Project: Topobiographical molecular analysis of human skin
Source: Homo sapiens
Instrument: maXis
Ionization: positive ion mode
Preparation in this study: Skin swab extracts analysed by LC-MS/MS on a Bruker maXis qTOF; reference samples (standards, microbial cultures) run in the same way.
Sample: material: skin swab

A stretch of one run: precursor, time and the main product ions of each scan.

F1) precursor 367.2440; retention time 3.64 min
{129.0513, 42}
{165.0916, 67}
{175.1409, 47}
{176.0683, 47}
{219.1427, 42}
{224.1126, 47}
{230.1567, 42}
{281.1073, 43}
{294.2215, 48}
{313.2153, 40}
{348.1056, 62}
{353.1718, 50}
{357.1136, 42}
{365.1356, 1000}
{365.1906, 162}
{365.2346, 63}

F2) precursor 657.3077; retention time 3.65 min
{105.0677, 84}
{107.0475, 125}
{109.1011, 55}
{125.0109, 51}
{131.0864, 75}
{133.0673, 104}
{149.0591, 171}
{155.0689, 65}
{157.0653, 71}
{181.0489, 1000}
{182.0531, 98}
{199.0614, 91}
{229.1292, 67}
{235.0968, 82}
{261.1525, 73}
{283.0800, 95}
{321.1510, 111}
{325.0919, 71}
{335.9554, 53}
{339.1621, 53}
{340.1585, 62}
{343.1018, 424}
{344.1035, 113}
{424.2766, 58}
{425.2683, 62}
{434.1878, 62}
{445.2910, 56}
{535.0531, 56}

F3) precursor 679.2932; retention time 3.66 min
{95.0475, 68}
{105.0730, 71}
{107.0485, 128}
{137.0944, 80}
{149.0943, 97}
{157.1657, 97}
{216.0426, 71}
{231.0565, 74}
{257.1355, 74}
{291.0753, 74}
{293.1721, 71}
{336.9438, 71}
{337.1040, 610}
{337.1949, 71}
{338.1076, 114}
{339.1189, 100}
{365.1355, 1000}
{366.1404, 174}
{367.2097, 134}
{395.1705, 80}
{409.2463, 83}
{477.2762, 77}
{489.2569, 77}
{527.9206, 91}
{554.3103, 71}
{558.6724, 71}
{585.5123, 74}
{677.3234, 74}

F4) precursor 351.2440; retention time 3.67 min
{132.0456, 200}
{133.0849, 190}
{151.0954, 180}
{163.1441, 230}
{165.0697, 220}
{166.8320, 220}
{185.1584, 190}
{193.1250, 200}
{219.1840, 220}
{220.0651, 230}
{221.0750, 210}
{221.1578, 190}
{224.0383, 240}
{224.0770, 270}
{232.0550, 240}
{238.1001, 260}
{239.0645, 270}
{252.0215, 240}
{256.1639, 260}
{271.0807, 300}
{299.1921, 180}
{300.1618, 230}
{303.0866, 230}
{317.2128, 210}
{340.9522, 230}
{345.2244, 220}
{349.2002, 1000}

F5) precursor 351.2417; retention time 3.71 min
{103.0543, 153}
{105.0338, 153}
{129.0514, 160}
{161.0683, 153}
{165.1285, 153}
{167.1326, 173}
{185.1151, 260}
{195.1016, 160}
{211.1331, 253}
{217.9582, 147}
{219.1105, 140}
{231.2137, 207}
{239.1260, 147}
{255.1022, 180}
{263.1711, 147}
{277.1378, 140}
{285.1053, 153}
{308.2489, 147}
{309.8708, 160}
{315.1973, 160}
{317.2108, 140}
{322.7564, 153}
{332.7307, 147}
{333.1225, 160}
{335.2197, 153}
{336.1778, 173}
{349.1602, 373}
{349.1955, 1000}

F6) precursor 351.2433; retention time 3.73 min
{95.0824, 103}
{105.0318, 108}
{115.9253, 108}
{119.0877, 103}
{149.0912, 103}
{171.0470, 117}
{183.1106, 112}
{191.0651, 108}
{193.1225, 173}
{197.0115, 108}
{197.1180, 103}
{200.0768, 108}
{203.1113, 122}
{211.1333, 392}
{212.1443, 103}
{219.0899, 131}
{222.0606, 108}
{222.0932, 108}
{251.1733, 131}
{262.0433, 112}
{263.0292, 117}
{291.1330, 108}
{292.9849, 112}
{317.2129, 108}
{335.2177, 196}
{336.1159, 108}
{349.1627, 374}
{349.1992, 1000}

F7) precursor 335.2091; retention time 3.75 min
{105.0317, 556}
{149.0576, 759}
{150.0602, 722}
{151.0656, 815}
{155.0664, 463}
{162.0767, 500}
{165.0519, 463}
{170.0577, 445}
{184.0750, 463}
{185.0989, 408}
{191.1420, 408}
{193.1181, 389}
{194.0559, 408}
{202.1065, 389}
{205.0826, 408}
{214.1239, 500}
{231.0475, 389}
{233.1254, 574}
{250.1060, 500}
{264.1299, 389}
{267.0722, 482}
{273.1799, 445}
{284.1124, 482}
{290.1669, 426}
{298.2152, 408}
{303.1628, 445}
{319.1551, 408}
{333.1603, 1000}

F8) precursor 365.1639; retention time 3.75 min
{105.0705, 811}
{122.9851, 675}
{123.0480, 757}
{135.0834, 703}
{141.0783, 595}
{149.1349, 675}
{163.0375, 567}
{167.0669, 595}
{168.0180, 622}
{184.0589, 622}
{185.1120, 1000}
{191.0513, 675}
{193.1899, 567}
{194.0744, 757}
{196.0191, 622}
{213.1678, 648}
{235.1365, 567}
{247.0901, 648}
{265.1422, 567}
{267.1489, 730}
{270.0047, 730}
{281.1841, 703}
{289.1517, 567}
{293.2107, 648}
{310.2034, 567}
{323.6823, 648}
{336.0976, 622}
{363.2126, 892}

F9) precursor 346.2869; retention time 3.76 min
{105.0311, 94}
{106.0339, 101}
{119.0827, 72}
{125.0961, 85}
{137.0951, 63}
{149.0931, 114}
{155.1075, 141}
{163.0762, 157}
{164.0766, 257}
{169.1245, 107}
{177.1264, 89}
{193.1601, 101}
{211.1695, 689}
{212.1715, 163}
{225.1131, 63}
{246.1533, 69}
{257.1881, 134}
{269.1401, 74}
{275.2007, 170}
{276.2014, 96}
{293.2108, 622}
{294.2167, 132}
{299.2599, 63}
{309.2079, 96}
{311.2206, 1000}
{312.2248, 174}
{321.0936, 83}
{327.1722, 92}

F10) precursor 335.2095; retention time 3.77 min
{106.0346, 960}
{109.1010, 880}
{128.0009, 800}
{147.1155, 600}
{149.0562, 840}
{150.0596, 720}
{151.0631, 880}
{154.0307, 840}
{173.1363, 840}
{175.1146, 800}
{208.0087, 760}
{214.0831, 880}
{237.0979, 840}
{253.1749, 840}
{277.1377, 760}
{289.1854, 800}
{290.1295, 800}
{291.1125, 760}
{299.1395, 760}
{299.2186, 760}
{311.0549, 800}
{318.0406, 800}
{319.2012, 1000}
{331.2090, 800}
{333.1653, 840}

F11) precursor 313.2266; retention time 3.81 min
{93.0690, 85}
{105.0332, 246}
{105.9139, 85}
{110.0648, 92}
{110.1044, 88}
{113.0638, 88}
{119.1392, 103}
{123.0796, 107}
{127.1134, 99}
{135.0857, 88}
{149.0594, 1000}
{150.0630, 228}
{165.0673, 129}
{182.0950, 96}
{185.0908, 96}
{189.1314, 125}
{193.1578, 136}
{209.1171, 323}
{211.1714, 107}
{217.1049, 88}
{238.0818, 99}
{241.1010, 88}
{250.0809, 92}
{267.0528, 92}
{275.1993, 132}
{293.2126, 302}
{295.1892, 235}
{311.2199, 191}

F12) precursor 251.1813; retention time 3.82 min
{105.0368, 644}
{106.0388, 407}
{118.1019, 390}
{133.1056, 356}
{147.1150, 373}
{151.0642, 407}
{170.0759, 373}
{182.0681, 322}
{208.1006, 339}
{212.0980, 339}
{212.9995, 356}
{228.0831, 526}
{232.1369, 339}
{233.1498, 441}
{234.1588, 356}
{249.1472, 1000}

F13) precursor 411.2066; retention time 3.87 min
{96.0796, 77}
{101.0597, 96}
{111.0410, 70}
{113.0595, 74}
{161.0909, 80}
{181.0767, 77}
{185.0539, 74}
{185.1177, 74}
{209.0883, 80}
{217.0818, 1000}
{218.0887, 176}
{219.1015, 83}
{222.0990, 96}
{223.0869, 87}
{224.0948, 83}
{233.1223, 74}
{235.1059, 112}
{291.1148, 70}
{305.0559, 112}
{315.1466, 74}
{318.2108, 74}
{345.2095, 80}
{351.1411, 215}
{356.2312, 74}
{360.1108, 80}
{373.2256, 202}
{409.1818, 74}
{409.2383, 154}

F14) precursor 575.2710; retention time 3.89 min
{95.0494, 46}
{99.0866, 46}
{113.0595, 48}
{115.0833, 46}
{125.0621, 51}
{191.0705, 46}
{192.0172, 46}
{197.0784, 46}
{219.1340, 51}
{225.0782, 46}
{261.1080, 415}
{262.1075, 80}
{271.1363, 78}
{322.0816, 69}
{329.0956, 46}
{335.1760, 46}
{335.9336, 59}
{337.1046, 1000}
{338.1081, 204}
{339.1800, 69}
{340.0709, 90}
{357.2039, 50}
{365.1194, 78}
{383.1409, 51}
{394.1711, 51}
{433.8440, 51}
{503.1508, 51}
{508.3019, 59}

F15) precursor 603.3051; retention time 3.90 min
{123.0733, 55}
{133.0896, 49}
{163.0934, 51}
{172.1123, 49}
{197.1161, 84}
{199.1300, 70}
{255.0928, 51}
{260.1543, 72}
{261.1058, 127}
{261.1558, 88}
{262.1089, 76}
{275.1191, 53}
{277.0518, 57}
{287.1537, 53}
{309.1818, 55}
{314.1945, 49}
{363.1797, 68}
{363.2103, 51}
{365.1353, 1000}
{366.1396, 164}
{367.1389, 68}
{393.1772, 51}
{426.2286, 55}
{477.2678, 51}
{483.0276, 53}
{521.8259, 76}
{523.3057, 51}
{531.1191, 55}

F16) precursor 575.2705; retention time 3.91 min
{123.0474, 59}
{123.9639, 66}
{127.0758, 61}
{159.0258, 61}
{167.0659, 61}
{176.1476, 69}
{192.0173, 66}
{209.1054, 59}
{224.7681, 66}
{225.0216, 66}
{261.1084, 363}
{262.1074, 64}
{290.1704, 61}
{305.1812, 79}
{311.1849, 59}
{313.1064, 61}
{323.1711, 61}
{335.1821, 69}
{336.1943, 102}
{336.7178, 69}
{337.1041, 1000}
{337.2081, 66}
{338.1072, 161}
{339.1086, 66}
{365.1303, 125}
{419.2014, 61}
{423.2741, 66}
{503.2805, 61}

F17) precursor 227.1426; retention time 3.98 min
{99.0432, 567}
{105.0316, 459}
{106.0696, 621}
{109.0991, 973}
{119.0900, 594}
{121.1049, 567}
{123.1175, 594}
{129.0502, 594}
{143.0883, 513}
{149.0627, 1000}
{149.1374, 675}
{150.0668, 487}
{175.1148, 567}
{185.1883, 594}
{186.9509, 811}
{189.0286, 513}
{191.1422, 892}
{207.0401, 540}
{207.1383, 648}
{211.1378, 594}
{218.0729, 621}

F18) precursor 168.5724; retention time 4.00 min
{93.0710, 138}
{97.0302, 138}
{99.0096, 138}
{99.0436, 540}
{101.0248, 566}
{101.0598, 138}
{105.0337, 585}
{105.0654, 158}
{106.0327, 132}
{107.0852, 1000}
{109.1006, 362}
{111.0434, 888}
{111.0788, 151}
{112.9925, 132}
{115.0109, 125}
{115.0407, 290}
{121.0611, 132}
{125.0960, 790}
{127.0400, 145}
{129.0605, 132}
{133.0173, 243}
{134.9726, 138}
{135.0803, 671}
{153.0675, 191}
{153.0915, 243}
{157.0516, 296}
{164.0751, 132}
{166.0600, 211}

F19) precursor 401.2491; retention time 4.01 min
{97.0997, 244}
{111.0789, 378}
{116.8692, 255}
{121.0743, 267}
{125.0945, 311}
{139.1134, 244}
{157.0846, 489}
{163.0717, 378}
{167.1100, 278}
{171.1036, 933}
{175.0971, 400}
{179.0997, 244}
{181.0796, 244}
{189.1104, 467}
{213.1113, 1000}
{215.0620, 255}
{227.0576, 244}
{227.1242, 533}
{229.0929, 322}
{238.0973, 455}
{259.1227, 244}
{284.1461, 255}
{349.2305, 278}
{364.2168, 378}
{365.1889, 255}
{383.2009, 433}
{397.1479, 289}
{399.2418, 356}

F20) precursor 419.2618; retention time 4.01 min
{97.0684, 85}
{129.0899, 85}
{141.0879, 100}
{157.0880, 217}
{189.1089, 164}
{199.1271, 85}
{211.1262, 89}
{213.1114, 566}
{214.1074, 135}
{218.0524, 100}
{227.1271, 779}
{228.1413, 103}
{231.1223, 904}
{232.1257, 288}
{245.1382, 1000}
{246.1408, 238}
{251.1024, 85}
{260.1031, 85}
{261.1075, 217}
{264.0817, 100}
{325.0827, 114}
{369.1665, 114}
{383.2075, 669}
{384.2056, 128}
{385.2201, 117}
{401.2175, 890}
{402.2210, 306}
{417.2206, 103}

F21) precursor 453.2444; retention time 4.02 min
{97.0292, 140}
{101.0566, 135}
{153.0527, 129}
{155.0695, 230}
{163.0773, 242}
{173.0815, 140}
{183.1215, 129}
{191.0625, 140}
{193.1197, 214}
{197.0101, 129}
{211.0973, 135}
{217.1138, 180}
{236.0828, 140}
{261.1086, 500}
{262.1111, 163}
{264.1269, 129}
{295.1639, 135}
{323.2355, 140}
{334.6523, 152}
{336.1795, 225}
{341.0370, 157}
{349.1407, 146}
{415.1282, 140}
{433.2076, 1000}
{434.2086, 663}
{435.2092, 168}
{451.2173, 168}
{451.2678, 899}

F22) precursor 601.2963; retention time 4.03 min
{129.0695, 58}
{133.1001, 52}
{139.0781, 58}
{151.0814, 56}
{195.1156, 56}
{212.1328, 50}
{260.0677, 52}
{261.1100, 143}
{277.0750, 52}
{285.1625, 50}
{358.2082, 50}
{363.1815, 80}
{364.9418, 58}
{365.1357, 1000}
{365.1946, 71}
{366.1419, 309}
{367.1469, 63}
{367.2033, 52}
{385.2379, 52}
{403.4269, 58}
{404.8419, 67}
{456.8917, 50}
{481.7044, 54}
{537.2562, 50}
{572.5230, 58}
{579.6337, 50}
{594.3600, 65}
{599.5442, 69}

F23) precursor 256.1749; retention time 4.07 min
{105.0331, 272}
{117.0905, 73}
{163.0754, 1000}
{164.0790, 119}
{239.1260, 45}

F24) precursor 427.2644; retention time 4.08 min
{117.0713, 728}
{145.0140, 697}
{151.0764, 667}
{157.0910, 636}
{163.1086, 636}
{165.0851, 636}
{175.1515, 788}
{211.0943, 667}
{213.0633, 667}
{217.1635, 758}
{224.0919, 848}
{239.0892, 667}
{240.1172, 758}
{267.1229, 697}
{276.1325, 909}
{307.1573, 818}
{307.1991, 667}
{309.1188, 636}
{310.1191, 697}
{329.6731, 728}
{357.2094, 697}
{373.2769, 636}
{377.2287, 667}
{390.1157, 697}
{408.2214, 848}
{408.2601, 667}
{411.2207, 667}
{425.2439, 1000}

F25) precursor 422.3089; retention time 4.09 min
{137.1084, 68}
{152.1144, 68}
{153.0920, 71}
{171.1076, 71}
{179.0029, 132}
{193.0822, 74}
{215.0240, 74}
{219.1017, 80}
{229.1384, 83}
{239.0892, 74}
{245.1367, 206}
{258.1044, 141}
{261.1093, 1000}
{262.1129, 74}
{262.1818, 83}
{263.1324, 71}
{295.1603, 86}
{303.0971, 71}
{303.1324, 83}
{304.6707, 71}
{343.1219, 80}
{362.0796, 95}
{370.6693, 74}
{380.1346, 71}
{387.2347, 175}
{388.2571, 74}
{395.1153, 71}
{419.2390, 206}

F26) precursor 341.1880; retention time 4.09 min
{105.0327, 348}
{161.0632, 62}
{161.0961, 68}
{163.0741, 1000}
{164.0800, 118}
{181.0447, 68}
{189.1105, 62}
{190.9744, 74}
{197.1315, 77}
{208.1235, 65}
{210.0960, 74}
{217.1108, 65}
{227.0663, 62}
{228.1642, 65}
{241.1659, 62}
{255.1562, 65}
{261.1750, 74}
{264.0945, 68}
{279.1939, 77}
{295.0920, 68}
{304.1781, 65}
{305.1688, 86}
{307.1884, 71}
{309.2172, 124}
{325.2080, 77}
{326.2128, 74}
{327.2134, 100}
{339.1841, 86}

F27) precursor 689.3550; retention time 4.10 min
{109.0625, 406}
{125.0599, 547}
{183.0998, 594}
{185.1271, 531}
{217.1091, 687}
{220.1212, 500}
{292.6923, 437}
{334.0122, 516}
{337.1105, 453}
{338.1165, 469}
{349.1963, 1000}
{355.8599, 406}
{371.1325, 406}
{396.3018, 406}
{400.8987, 406}
{413.0685, 406}
{433.2275, 406}
{494.8142, 422}
{498.1459, 437}
{502.9770, 422}
{518.6964, 547}
{535.3339, 406}
{571.3292, 453}
{610.7048, 437}
{620.3240, 422}
{620.6955, 437}
{624.8685, 422}
{678.4314, 422}

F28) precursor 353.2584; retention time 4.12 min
{91.0525, 229}
{105.0338, 202}
{107.0855, 193}
{127.0691, 202}
{127.1139, 202}
{137.0199, 193}
{158.1043, 220}
{167.0735, 257}
{167.0992, 229}
{173.0997, 211}
{175.1146, 193}
{179.1235, 193}
{195.1266, 229}
{203.1226, 220}
{204.0929, 266}
{207.1408, 220}
{211.1029, 229}
{222.1021, 238}
{236.0795, 202}
{259.2185, 193}
{262.9711, 248}
{306.1335, 220}
{311.0585, 202}
{331.6616, 202}
{337.1519, 293}
{351.1214, 220}
{351.1557, 211}
{351.2151, 1000}

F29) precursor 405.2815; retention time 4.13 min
{105.0684, 47}
{105.0847, 51}
{107.0871, 43}
{115.0513, 42}
{117.0687, 42}
{125.0984, 92}
{159.0583, 51}
{171.0996, 115}
{181.1249, 43}
{189.1138, 160}
{190.1235, 43}
{213.1088, 85}
{215.1231, 47}
{217.1441, 132}
{227.1278, 270}
{229.1413, 45}
{245.1382, 344}
{246.1440, 55}
{250.1941, 43}
{275.2179, 45}
{286.1705, 45}
{294.2114, 45}
{307.1293, 43}
{369.2262, 296}
{370.2355, 76}
{387.2374, 1000}
{388.2384, 298}
{403.2518, 45}

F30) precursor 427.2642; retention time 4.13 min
{107.0835, 797}
{121.0588, 373}
{151.0731, 441}
{153.0868, 441}
{155.1036, 373}
{160.9921, 407}
{161.0935, 390}
{193.1540, 441}
{195.1065, 407}
{197.0673, 526}
{211.0452, 390}
{227.1591, 373}
{248.0851, 390}
{257.0973, 458}
{261.1089, 966}
{265.1326, 475}
{269.1689, 373}
{271.1429, 661}
{285.0650, 475}
{285.2396, 424}
{294.2148, 373}
{295.1329, 373}
{361.1494, 390}
{371.2091, 424}
{393.0587, 424}
{395.2439, 424}
{396.6779, 441}
{425.2133, 1000}

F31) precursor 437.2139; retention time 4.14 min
{105.0291, 117}
{109.1010, 140}
{133.1022, 145}
{142.0756, 117}
{163.0780, 123}
{165.0825, 129}
{167.0683, 117}
{185.1112, 129}
{187.1414, 129}
{209.1453, 123}
{223.0985, 134}
{238.0786, 134}
{260.0963, 123}
{261.1524, 145}
{275.0868, 123}
{278.1382, 123}
{318.0973, 140}
{318.6636, 134}
{319.1763, 123}
{323.1529, 123}
{327.1038, 184}
{341.1853, 156}
{377.1602, 352}
{378.1498, 173}
{419.2377, 140}
{421.2390, 151}
{435.2353, 430}
{435.2700, 1000}

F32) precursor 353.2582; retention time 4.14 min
{115.0577, 508}
{129.9904, 377}
{149.0911, 311}
{155.0664, 328}
{175.1154, 426}
{176.0974, 311}
{191.0980, 410}
{196.0859, 361}
{199.1409, 344}
{202.1093, 328}
{206.0918, 508}
{207.0577, 328}
{207.1693, 311}
{221.1104, 361}
{221.1548, 393}
{255.1593, 311}
{260.1124, 410}
{293.2077, 279}
{297.1913, 328}
{301.1477, 328}
{304.1571, 361}
{313.0569, 344}
{316.1994, 361}
{323.0957, 311}
{337.1518, 328}
{351.1707, 574}
{351.2083, 1000}

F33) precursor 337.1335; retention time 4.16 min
{96.0523, 352}
{111.0075, 407}
{120.1025, 482}
{121.0566, 352}
{121.1026, 463}
{147.1118, 352}
{149.0959, 370}
{159.0708, 389}
{160.9748, 463}
{163.1136, 352}
{167.1068, 407}
{183.0674, 370}
{188.1791, 370}
{201.1093, 444}
{203.0715, 352}
{223.1641, 407}
{233.1197, 463}
{283.1880, 352}
{293.0499, 259}
{293.1584, 352}
{293.2571, 352}
{299.1429, 482}
{301.1408, 370}
{303.1554, 370}
{319.1869, 352}
{320.1823, 426}
{335.1708, 778}
{335.2168, 1000}

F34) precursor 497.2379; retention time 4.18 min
{114.9489, 42}
{259.0900, 97}
{261.1082, 1000}
{262.1118, 195}
{338.1200, 41}
{463.3084, 52}
{470.7049, 46}
{476.3066, 41}
{481.2896, 50}
{495.2939, 52}

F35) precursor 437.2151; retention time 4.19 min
{115.0555, 171}
{133.0665, 101}
{136.1183, 111}
{142.0749, 189}
{157.1008, 101}
{163.0726, 111}
{175.0856, 101}
{175.1079, 101}
{203.1027, 120}
{208.1435, 106}
{213.1125, 101}
{235.1311, 101}
{245.1486, 115}
{247.1463, 120}
{248.1570, 115}
{265.1066, 106}
{267.1274, 115}
{277.1377, 106}
{280.0915, 106}
{283.0208, 124}
{334.1247, 124}
{341.1725, 106}
{377.1558, 1000}
{378.1684, 161}
{383.2459, 106}
{434.2167, 115}
{435.1597, 184}
{435.2694, 364}

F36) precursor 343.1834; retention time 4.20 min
{91.0582, 72}
{93.0843, 69}
{105.0340, 327}
{106.0355, 101}
{120.0829, 63}
{123.0777, 66}
{126.1115, 63}
{134.0638, 66}
{135.1180, 63}
{139.0804, 69}
{139.9799, 63}
{141.0193, 63}
{155.1077, 69}
{162.8851, 76}
{163.0764, 1000}
{164.0789, 116}
{189.1104, 72}
{223.2027, 63}
{240.1663, 82}
{243.1615, 66}
{245.1187, 79}
{253.0642, 66}
{261.1781, 63}
{269.1852, 66}
{307.1905, 66}
{309.2620, 63}
{324.2024, 69}
{337.1117, 76}

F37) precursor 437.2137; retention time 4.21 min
{101.0577, 62}
{105.0705, 154}
{111.0494, 69}
{129.0694, 55}
{143.0809, 69}
{154.1096, 55}
{167.1017, 57}
{175.1145, 99}
{195.0975, 60}
{225.0761, 85}
{235.1334, 354}
{237.1438, 74}
{246.1389, 94}
{248.1413, 57}
{267.1631, 64}
{295.1555, 83}
{317.1331, 149}
{318.1318, 92}
{365.1998, 57}
{377.1552, 1000}
{378.1582, 122}
{379.1309, 85}
{381.0613, 57}
{398.1959, 60}
{416.2360, 80}
{419.2010, 62}
{435.2387, 120}
{435.2700, 368}

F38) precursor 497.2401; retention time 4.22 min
{115.0534, 56}
{117.0325, 56}
{121.1026, 56}
{149.0959, 68}
{155.1060, 63}
{175.1145, 65}
{188.1137, 56}
{189.1077, 63}
{193.1346, 72}
{211.1231, 56}
{259.0933, 976}
{260.0941, 406}
{261.1091, 1000}
{261.1877, 56}
{261.2649, 58}
{262.1111, 150}
{263.1161, 85}
{271.1477, 56}
{285.2227, 63}
{311.1741, 82}
{355.2411, 60}
{366.0515, 60}
{395.2415, 56}
{423.1428, 63}
{437.1786, 111}
{451.2477, 60}
{479.2937, 72}
{495.2158, 126}

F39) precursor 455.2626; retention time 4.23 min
{105.0705, 73}
{107.0855, 76}
{147.0829, 70}
{147.1311, 73}
{167.1043, 73}
{173.0683, 73}
{174.0926, 70}
{185.1124, 73}
{203.1452, 83}
{211.0909, 108}
{227.1291, 89}
{229.0661, 70}
{239.1253, 1000}
{240.0863, 76}
{240.1292, 169}
{245.1413, 80}
{246.1393, 92}
{247.1026, 80}
{261.1061, 102}
{267.1168, 156}
{271.1003, 73}
{277.2271, 76}
{286.1234, 86}
{383.1677, 166}
{400.2341, 76}
{409.6848, 73}
{418.2425, 73}
{453.2675, 99}

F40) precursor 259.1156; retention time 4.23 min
{105.0338, 528}
{110.1065, 639}
{119.0871, 611}
{120.0176, 556}
{125.0976, 528}
{145.0295, 528}
{163.0758, 1000}
{165.0851, 528}
{171.1091, 417}
{189.1132, 528}
{197.0784, 556}
{199.1391, 584}
{208.0833, 667}
{209.0481, 556}
{217.1458, 695}
{227.0602, 639}
{236.0985, 722}
{241.1411, 528}
{245.0702, 639}
{252.1162, 528}
{255.1117, 584}
{257.2486, 472}

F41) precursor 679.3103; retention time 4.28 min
{105.0766, 74}
{107.0505, 71}
{133.0688, 68}
{135.0764, 80}
{144.0602, 77}
{151.1116, 77}
{159.0884, 68}
{203.1027, 68}
{227.0650, 88}
{227.1279, 83}
{263.1000, 77}
{318.1754, 68}
{337.1043, 476}
{338.1148, 100}
{349.2183, 74}
{365.1362, 1000}
{366.1414, 222}
{369.1470, 68}
{370.1907, 68}
{381.1546, 71}
{385.1283, 71}
{421.2268, 80}
{436.8392, 71}
{441.1803, 80}
{459.7561, 71}
{512.7855, 85}
{531.9714, 71}
{645.3926, 131}

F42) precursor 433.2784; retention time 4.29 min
{171.1003, 85}
{189.1114, 53}
{227.1279, 897}
{228.1310, 99}
{245.1389, 532}
{246.1397, 73}
{397.2215, 286}
{398.2226, 85}
{415.2333, 1000}
{416.2339, 207}
{417.2383, 49}

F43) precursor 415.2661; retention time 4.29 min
{97.1035, 216}
{102.0676, 141}
{105.0725, 121}
{121.1026, 126}
{125.0958, 402}
{168.9988, 131}
{171.1012, 452}
{175.1109, 316}
{185.1137, 156}
{189.1093, 452}
{207.0577, 116}
{207.1007, 146}
{215.1814, 121}
{227.1279, 1000}
{232.1277, 116}
{235.1325, 206}
{236.1314, 121}
{246.1440, 141}
{261.1077, 176}
{262.1089, 116}
{309.2026, 181}
{344.2497, 131}
{345.6604, 146}
{394.2382, 121}
{395.2411, 116}
{397.2252, 487}
{398.2258, 151}
{413.2210, 136}

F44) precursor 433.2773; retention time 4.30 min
{117.0712, 72}
{125.0971, 90}
{155.1976, 44}
{171.1020, 146}
{175.1100, 53}
{181.1249, 44}
{189.1144, 84}
{227.1279, 936}
{228.1299, 83}
{245.1363, 718}
{246.1396, 135}
{383.2848, 42}
{397.0343, 41}
{397.2232, 441}
{398.2235, 69}
{399.2276, 80}
{401.2609, 44}
{415.2331, 1000}
{416.2382, 344}
{417.2377, 44}

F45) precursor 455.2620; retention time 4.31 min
{119.0827, 647}
{130.0675, 618}
{131.0877, 618}
{145.0978, 618}
{149.1033, 765}
{195.0932, 706}
{207.0091, 676}
{211.0884, 618}
{217.0931, 765}
{229.0871, 618}
{235.1333, 647}
{257.1514, 706}
{261.1083, 1000}
{272.1489, 823}
{291.2007, 618}
{296.1027, 647}
{308.1441, 735}
{338.0286, 765}
{342.7977, 765}
{348.1119, 735}
{363.1547, 647}
{395.1783, 647}
{399.2084, 647}
{409.2100, 706}
{410.4981, 765}
{413.2300, 735}
{443.1663, 735}
{453.2490, 970}

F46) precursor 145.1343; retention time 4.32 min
{103.0751, 905}
{104.0052, 126}
{104.0793, 101}
{105.0786, 245}
{109.0990, 358}
{113.0933, 157}
{115.0751, 623}
{117.0733, 132}
{117.0910, 1000}
{118.0962, 126}
{127.9739, 138}
{131.9587, 132}

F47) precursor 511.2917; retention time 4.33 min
{105.0358, 91}
{119.0241, 71}
{125.0998, 77}
{128.9903, 85}
{183.0685, 278}
{183.0984, 71}
{201.0806, 355}
{202.0902, 173}
{219.0878, 202}
{237.1004, 500}
{261.1062, 111}
{267.1520, 74}
{275.1552, 71}
{327.1839, 241}
{328.1888, 156}
{342.1317, 71}
{344.1353, 91}
{345.1938, 531}
{346.1912, 94}
{363.2034, 1000}
{364.2099, 134}
{365.2071, 71}
{440.2368, 74}
{471.3025, 77}
{472.2953, 88}
{489.3105, 301}
{490.3086, 122}
{509.2685, 125}

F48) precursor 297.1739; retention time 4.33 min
{107.0491, 1000}
{108.0537, 131}
{133.0628, 115}
{257.2462, 43}

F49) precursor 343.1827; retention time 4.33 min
{105.0330, 721}
{106.0375, 103}
{107.0526, 71}
{133.0986, 66}
{144.0100, 66}
{147.1190, 140}
{151.1252, 68}
{155.1125, 83}
{163.0758, 1000}
{164.0759, 248}
{185.0474, 68}
{199.0623, 77}
{201.0848, 74}
{211.1313, 199}
{212.1326, 71}
{219.0780, 77}
{233.0737, 66}
{236.0978, 66}
{237.0998, 185}
{255.1751, 71}
{257.1163, 77}
{258.0928, 66}
{267.1579, 100}
{293.2083, 125}
{297.0968, 77}
{300.1548, 91}
{309.2014, 80}
{311.2175, 131}

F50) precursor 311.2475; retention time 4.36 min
{99.0813, 99}
{107.0491, 168}
{123.0812, 176}
{135.0825, 149}
{139.1104, 363}
{141.0688, 103}
{141.0971, 103}
{148.0659, 126}
{151.1096, 279}
{155.1061, 275}
{165.1278, 176}
{183.0711, 103}
{191.1062, 130}
{201.0770, 156}
{211.1673, 130}
{224.0965, 118}
{237.1034, 134}
{242.1039, 137}
{247.2018, 176}
{253.0071, 107}
{266.2214, 103}
{275.1969, 363}
{277.1751, 141}
{291.1971, 191}
{292.1956, 183}
{293.2107, 1000}
{294.2154, 111}
{309.2040, 153}

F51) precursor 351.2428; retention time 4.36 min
{103.0684, 273}
{132.9977, 338}
{139.1061, 286}
{151.1021, 364}
{155.1109, 299}
{157.1232, 273}
{165.0952, 351}
{167.1042, 312}
{175.1066, 299}
{177.0908, 286}
{179.0675, 273}
{193.0627, 325}
{195.0514, 299}
{201.0393, 312}
{206.1203, 286}
{207.1091, 351}
{233.1496, 299}
{236.1282, 338}
{255.1591, 299}
{265.1713, 364}
{276.3173, 286}
{290.0854, 312}
{291.1987, 312}
{312.0374, 273}
{316.2487, 273}
{333.2094, 455}
{339.0990, 325}
{349.1949, 1000}
